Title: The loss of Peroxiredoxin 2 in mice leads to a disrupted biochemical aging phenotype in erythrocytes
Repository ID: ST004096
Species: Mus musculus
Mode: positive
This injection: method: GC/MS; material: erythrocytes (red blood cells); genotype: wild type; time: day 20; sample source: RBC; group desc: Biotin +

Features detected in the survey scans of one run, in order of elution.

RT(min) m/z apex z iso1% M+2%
3.78 176.8 7.4e4 - - -
3.78 66.2 7.1e4 - - -
3.79 68.3 6.1e4 - - -
3.79 69.9 5.9e4 - - -
3.80 267.2 8.7e4 - - -
3.81 280.6 9.5e4 - - -
3.82 265.2 6.7e4 - - -
3.82 187.6 1.1e5 - - -
3.82 130.4 6.2e4 - - -
3.83 145.3 8.1e4 - - -
3.84 120.1 1.6e5 - - -
3.84 190.8 1.5e5 - - -
3.84 193.3 8.9e4 - - -
3.84 117.1 6.5e4 - - -
3.84 144.9 7.7e4 - - -
3.84 132.5 6.3e4 - - -
3.86 142.2 1.5e5 - - -
3.86 148.9 7.0e4 - - -
3.86 93.0 6.6e4 - - -
3.86 95.7 8.7e4 - - -
3.86 99.4 7.9e4 - - -
3.87 50.3 6.5e4 - - -
3.87 249.2 6.3e4 - - -
3.87 169.3 1.5e5 - - -
3.87 84.0 1.2e5 - - -
3.87 170.1 9.2e4 - - -
3.87 78.1 2.4e5 - - -
3.87 169.0 2.2e5 - - -
3.87 198.2 2.1e5 - - -
3.87 71.1 1.6e5 - - -
3.87 68.3 1.0e5 - - -
3.87 54.1 8.4e4 - - -
3.87 197.2 6.6e4 - - -
3.88 70.1 2.7e5 - - -
3.88 146.1 1.6e5 - - -
3.88 55.1 1.1e5 - - -
3.88 97.1 7.4e4 - - -
3.88 79.0 7.2e4 - - -
3.88 114.4 1.6e5 - - -
3.89 205.9 7.0e4 - - -
3.90 120.1 2.6e5 1 13 8
3.90 265.1 1.2e5 - - -
3.90 91.0 5.9e4 - - -
3.90 133.2 1.0e5 - - -
3.90 119.1 8.8e4 - - -
3.91 76.3 1.5e5 - - -
3.91 132.8 8.2e4 - - -
3.91 63.0 6.2e4 - - -
3.91 57.5 1.1e5 - - -
3.91 194.0 6.6e4 - - -
3.94 131.5 8.5e4 - - -
3.95 204.9 6.4e4 - - -
3.96 157.0 1.9e5 1 18 13
3.96 101.1 7.4e4 - - -
3.96 114.9 6.9e4 - - -
3.96 282.1 8.2e4 - - -
3.97 206.3 9.3e4 - - -
3.97 283.0 6.1e4 - - -
3.97 133.1 6.8e4 - - -
3.98 187.7 1.3e5 - - -
3.98 99.8 1.0e5 - - -
3.98 68.5 7.7e4 - - -
3.98 84.1 7.1e4 - - -
3.99 116.0 9.2e4 - - -
3.99 148.2 1.3e5 - - -
3.99 209.2 1.4e5 1 21 -
3.99 117.1 6.2e4 - - -
4.00 170.3 6.6e4 - - -
4.01 221.3 6.5e4 - - -
4.02 96.1 9.2e4 - - -
4.03 132.9 7.7e4 - - -
4.04 51.1 6.2e4 - - -
4.04 115.1 5.9e4 - - -
4.05 84.0 7.7e4 - - -
4.06 248.2 1.2e5 - - -
4.06 169.6 6.3e4 - - -
4.06 206.5 1.6e5 - - -
4.07 206.0 9.8e4 - - -
4.07 157.5 1.6e5 - - -
4.07 57.1 1.1e5 - - -
4.07 85.2 1.1e5 - - -
4.07 257.4 7.0e4 - - -
4.07 65.8 6.8e4 - - -
4.07 259.4 6.5e4 - - -
4.07 129.0 6.4e4 - - -
4.08 144.3 2.7e5 - - -
4.08 135.1 2.5e5 - - -
4.08 173.2 2.5e5 - - -
4.08 71.0 2.4e5 - - -
4.08 71.3 2.4e5 - - -
4.08 167.5 2.2e5 - - -
4.08 265.2 2.2e5 - - -
4.08 316.1 2.1e5 - - -
4.08 172.6 2.1e5 - - -
4.08 220.4 1.9e5 - - -
4.08 58.1 1.8e5 - - -
4.08 115.2 1.8e5 - - -
4.08 189.1 1.7e5 - - -
4.08 178.1 1.6e5 - - -
4.08 119.1 1.4e5 - - -
